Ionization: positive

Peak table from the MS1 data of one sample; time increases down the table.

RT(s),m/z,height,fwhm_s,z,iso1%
575,142.984,3.1e1,5,-,-
576,243.884,5.7e1,32,-,-
576,116.955,1.3e1,9,-,-
576,100.435,1.1e1,9,-,-
577,316.278,2.2e1,7,-,-
577,185.988,2.1e1,14,-,-
577,153.131,1.5e1,6,-,-
577,242.890,1.2e1,15,-,-
577,388.178,9.1e0,6,-,-
578,147.937,2.1e1,5,-,-
578,159.966,2.0e1,17,-,-
578,284.904,1.2e1,10,-,-
578,165.985,6.1e0,8,-,-
579,187.925,4.1e1,17,-,-
579,156.977,2.9e1,8,-,-
579,108.961,2.6e1,36,-,-
579,109.968,1.9e1,30,-,-
579,250.860,1.4e1,16,-,-
579,204.963,8.1e0,6,-,-
581,128.953,3.2e1,29,-,-
581,135.969,2.4e1,49,-,-
582,139.987,5.7e1,33,-,-
582,297.076,1.4e1,13,-,-
582,102.010,1.1e1,18,-,-
582,112.516,1.1e1,8,-,-
582,102.952,9.7e0,12,-,-
582,211.434,7.1e0,10,-,-
583,116.968,1.6e1,4,-,-
584,100.958,2.4e1,10,-,-
584,387.172,1.2e1,9,-,-
585,119.959,2.8e1,33,-,-
585,110.975,1.4e1,10,-,-
586,241.888,4.8e1,8,-,-
586,267.898,1.6e1,9,-,-
587,111.971,2.0e1,11,-,-
587,100.088,1.4e1,10,-,-
588,128.032,1.1e1,10,-,-
588,211.429,8.1e0,23,-,-
588,496.707,6.1e0,10,-,-
589,142.991,1.9e1,9,-,-
589,145.928,1.8e1,8,-,-
589,108.515,1.8e1,33,-,-
589,391.287,1.6e1,15,-,-
589,153.959,1.6e1,13,-,-
590,125.965,3.3e1,49,-,-
590,178.990,1.9e1,17,-,-
590,155.971,1.3e1,22,-,-
590,263.885,1.1e1,8,-,-
591,139.986,5.4e1,18,-,-
591,245.880,3.1e1,43,-,-
591,181.928,2.1e1,7,-,-
591,297.087,1.8e1,7,-,-
591,110.015,7.1e0,11,-,-
592,149.024,1.0e1,18,-,-
592,350.249,9.1e0,5,-,-
592,464.665,7.1e0,7,-,-
592,154.132,5.1e0,5,-,-
593,302.871,8.1e0,10,-,-
594,313.900,1.2e1,13,-,-
595,241.883,5.4e1,43,-,-
595,116.968,2.2e1,10,-,-
595,300.858,1.0e1,12,-,-
596,140.952,5.5e1,34,-,-
596,185.922,2.7e1,14,-,-
596,159.965,1.4e1,13,-,-
596,223.989,1.2e1,10,-,-
596,100.187,6.5e0,10,-,-
597,265.868,1.6e1,17,-,-
597,181.923,1.4e1,8,-,-
597,102.966,1.3e1,6,-,-
597,146.954,9.1e0,7,-,-
598,128.950,2.9e1,12,-,-
598,102.093,1.0e1,12,-,-
600,126.967,1.3e1,10,-,-
600,100.137,9.6e0,9,-,-
600,223.064,8.1e0,5,-,-
600,111.119,7.5e0,8,-,-
601,100.959,2.2e1,11,-,-
601,178.993,1.8e1,17,-,-
601,116.975,1.0e1,9,-,-
602,187.923,3.3e1,13,-,-
602,124.959,2.0e1,67,-,-
602,155.002,1.7e1,14,-,-
602,113.015,1.5e1,7,-,-
602,272.886,1.4e1,12,-,-
602,291.884,1.2e1,10,-,-
603,111.521,2.1e1,6,-,-
603,109.967,2.0e1,11,-,-
603,153.955,1.7e1,13,-,-
603,387.187,1.7e1,11,-,-
603,185.924,1.6e1,14,-,-
603,189.930,1.1e1,9,-,-
605,156.993,1.9e1,10,-,-
605,244.886,1.5e1,20,-,-
606,332.280,2.4e1,6,-,-
606,101.073,2.3e1,16,-,-
606,184.927,2.1e1,15,-,-
608,133.974,5.6e1,66,-,-
608,142.991,2.2e1,6,-,-
608,284.910,1.4e1,10,-,-
